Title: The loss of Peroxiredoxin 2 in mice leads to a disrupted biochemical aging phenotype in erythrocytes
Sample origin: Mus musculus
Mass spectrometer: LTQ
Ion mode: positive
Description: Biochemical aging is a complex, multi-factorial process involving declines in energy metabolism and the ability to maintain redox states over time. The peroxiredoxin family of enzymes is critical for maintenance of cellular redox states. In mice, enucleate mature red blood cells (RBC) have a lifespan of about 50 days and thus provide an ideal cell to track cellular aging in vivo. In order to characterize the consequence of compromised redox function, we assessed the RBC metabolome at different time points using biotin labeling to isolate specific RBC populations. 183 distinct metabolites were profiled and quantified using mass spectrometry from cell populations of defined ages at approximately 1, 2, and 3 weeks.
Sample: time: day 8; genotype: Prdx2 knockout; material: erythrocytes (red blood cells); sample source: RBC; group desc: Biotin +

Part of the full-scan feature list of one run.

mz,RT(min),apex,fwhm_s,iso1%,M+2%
408.6,3.87,1.6e4,7,-,-
270.1,3.87,1.1e4,7,-,-
233.3,3.88,3.0e4,11,-,-
467.9,3.88,1.5e4,2,43,-
467.3,3.89,4.1e4,2,-,-
228.0,3.89,3.1e4,3,-,-
474.2,3.89,2.6e4,2,-,-
233.0,3.89,1.8e4,6,-,-
330.0,3.89,1.7e4,4,-,-
277.1,3.89,1.3e4,5,-,-
104.1,3.89,6.6e4,2,-,-
229.1,3.89,6.2e4,2,-,-
273.2,3.89,4.1e4,2,-,-
810.6,3.89,3.8e4,2,-,-
359.1,3.89,2.7e4,2,-,-
812.1,3.89,2.6e4,2,-,-
433.4,3.89,1.5e4,2,-,-
827.0,3.89,1.5e4,4,-,-
523.1,3.89,1.4e4,3,-,-
474.8,3.89,1.4e4,3,-,-
804.6,3.89,1.3e4,4,-,-
495.1,3.89,1.2e4,2,-,-
447.2,3.89,1.1e4,2,-,-
329.6,3.90,3.5e4,6,-,-
308.2,3.90,1.1e4,5,-,-
409.0,3.91,2.1e4,7,-,-
355.2,3.91,1.3e4,4,-,-
252.1,3.91,1.2e4,9,-,-
351.0,3.91,1.1e4,3,-,-
383.2,3.92,1.5e4,3,-,-
306.0,3.92,1.2e4,11,-,-
189.1,3.93,5.7e4,2,-,-
211.1,3.93,4.8e4,5,-,-
489.3,3.93,4.4e4,2,13,-
242.1,3.93,3.3e4,2,-,-
264.1,3.93,1.9e4,13,-,-
305.1,3.93,1.6e4,7,-,-
311.1,3.93,1.5e4,4,-,-
337.0,3.93,1.1e4,6,-,-
407.1,3.93,1.0e4,5,-,-
